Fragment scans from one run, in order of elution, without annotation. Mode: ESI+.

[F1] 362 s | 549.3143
549.3148 36
426.2458 8
425.2431 23
424.2358 14
302.1724 3
301.1695 25
300.1675 100
299.1592 58
285.1433 2
227.1397 2

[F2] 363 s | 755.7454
221.1237 23
180.0914 18
177.1012 75
168.0942 13
155.0885 24
146.0839 27
133.0788 100
131.0606 15
124.0728 52
102.0612 55

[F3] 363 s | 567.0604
180.0902 12
177.1014 55
155.0898 13
146.0845 21
134.0816 12
133.0784 100
131.0623 8
124.0737 37
117.0851 8
102.0619 56

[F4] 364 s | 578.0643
436.1480 19
422.2182 9
177.1002 41
155.0885 13
146.0841 26
144.0677 7
133.0772 100
124.0726 38
117.0837 8
102.0613 56

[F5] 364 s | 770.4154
221.1239 13
180.0906 19
177.1000 68
168.0934 16
155.0891 31
146.0843 28
144.0669 15
133.0776 100
124.0727 39
102.0615 49

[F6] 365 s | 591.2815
591.2800 21
467.2077 30
466.2050 100
464.1884 13
299.1199 42
177.1006 29
146.0841 17
133.0774 69
124.0728 25
102.0614 32

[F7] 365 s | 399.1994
293.1650 9
275.1548 9
274.1240 13
233.1475 3
169.0925 9
168.0902 100
166.0736 4
150.0805 16
108.0734 22
107.0421 26

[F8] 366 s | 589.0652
467.2038 22
466.1997 100
464.1836 18
299.1168 38
177.0993 27
155.0876 10
146.0821 15
133.0761 57
124.0717 29
102.0604 39

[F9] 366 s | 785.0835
221.1201 21
180.0874 15
177.0989 51
168.0917 21
155.0862 40
146.0823 28
144.0641 17
133.0760 100
124.0714 43
102.0599 35

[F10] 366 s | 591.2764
591.2750 22
467.2031 30
466.2005 100
464.1819 9
300.1200 9
299.1169 41
177.0987 18
133.0765 43
124.0706 16
102.0599 19

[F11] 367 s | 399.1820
293.1514 11
275.1426 8
274.1111 11
233.1376 5
169.0849 9
168.0827 100
166.0664 5
150.0737 18
108.0687 26
107.0374 29

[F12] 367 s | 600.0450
221.1119 8
180.0808 12
177.0909 54
155.0804 14
146.0765 29
133.0707 100
131.0551 7
124.0659 38
117.0778 7
102.0561 50

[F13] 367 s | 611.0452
305.1507 5
221.1129 4
181.0831 9
180.0809 100
177.0915 28
155.0811 11
146.0770 12
133.0705 57
124.0660 23
102.0561 27

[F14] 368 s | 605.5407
465.1684 32
464.1647 29
301.1204 24
180.0801 48
177.0908 50
146.0776 47
144.0577 25
133.0703 100
124.0666 41
102.0557 46

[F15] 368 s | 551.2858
551.2869 45
549.2693 4
428.2237 5
427.2210 29
426.2189 100
302.1539 12
301.1509 67
300.1428 16
299.1352 8
126.0744 3

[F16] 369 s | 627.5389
221.1087 16
177.0881 62
168.0834 11
166.0673 17
155.0778 12
146.0736 25
144.0576 24
133.0681 100
124.0639 46
102.0543 42

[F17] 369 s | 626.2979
221.1074 12
177.0879 60
168.0826 9
166.0669 15
155.0778 14
146.0739 26
144.0573 21
133.0678 100
124.0640 31
102.0538 41

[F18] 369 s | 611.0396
305.1428 6
303.1287 12
181.0794 7
180.0774 100
177.0879 21
155.0786 5
146.0737 11
133.0676 28
124.0638 13
102.0536 14

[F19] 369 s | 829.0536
250.1196 17
221.1067 12
177.0872 57
166.0670 11
155.0771 23
146.0741 25
144.0586 18
133.0679 100
124.0639 31
102.0536 27

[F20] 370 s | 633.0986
221.1246 8
177.1015 46
168.0957 7
155.0901 17
146.0855 26
144.0681 7
133.0787 100
124.0736 41
117.0845 7
102.0624 54

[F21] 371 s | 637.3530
180.0910 26
177.1013 60
168.0959 15
166.0795 18
155.0896 20
146.0856 32
144.0691 25
133.0783 100
124.0742 38
102.0622 49

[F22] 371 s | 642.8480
221.1262 9
177.1018 49
168.0966 8
155.0903 17
146.0853 27
134.0810 7
133.0787 100
124.0736 40
111.0668 6
102.0621 54

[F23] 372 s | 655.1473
221.1387 9
177.1125 51
168.1072 8
155.0994 22
146.0940 28
134.0895 7
133.0867 100
131.0700 6
124.0813 45
102.0684 49

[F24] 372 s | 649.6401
221.1384 15
180.1021 16
177.1125 62
166.0896 21
155.0989 19
146.0934 32
144.0767 30
133.0863 100
124.0809 40
102.0685 56

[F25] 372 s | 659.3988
221.1393 13
177.1128 57
168.1067 11
166.0894 12
155.0992 13
146.0941 24
144.0767 20
133.0865 100
124.0808 33
102.0685 33

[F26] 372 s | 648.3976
188.1026 11
180.1021 17
177.1119 51
168.1060 10
146.0939 17
144.0771 21
134.0876 11
133.0862 100
124.0807 49
102.0686 35

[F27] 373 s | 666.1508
221.1364 8
177.1108 51
168.1048 8
155.0975 20
146.0928 27
134.0883 7
133.0853 100
124.0799 49
117.0910 6
102.0677 52

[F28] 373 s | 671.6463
221.1371 15
177.1108 51
168.1049 15
166.0894 14
155.0981 15
146.0926 22
144.0756 24
133.0852 100
124.0800 35
102.0673 41

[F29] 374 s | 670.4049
221.1370 15
177.1112 54
168.1062 11
166.0888 15
155.0983 18
146.0923 28
144.0761 21
133.0850 100
124.0800 36
102.0673 43

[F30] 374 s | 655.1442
180.0997 35
177.1109 60
175.0944 11
168.1024 13
155.0978 18
146.0939 26
134.0889 14
133.0850 100
124.0793 53
102.0668 54

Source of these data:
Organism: Homo sapiens
Acquired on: maXis
Study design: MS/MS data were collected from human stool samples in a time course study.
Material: stool
Method: maXis instrument, MS/MS
Title: Human Stool Study from Human Stool
Repository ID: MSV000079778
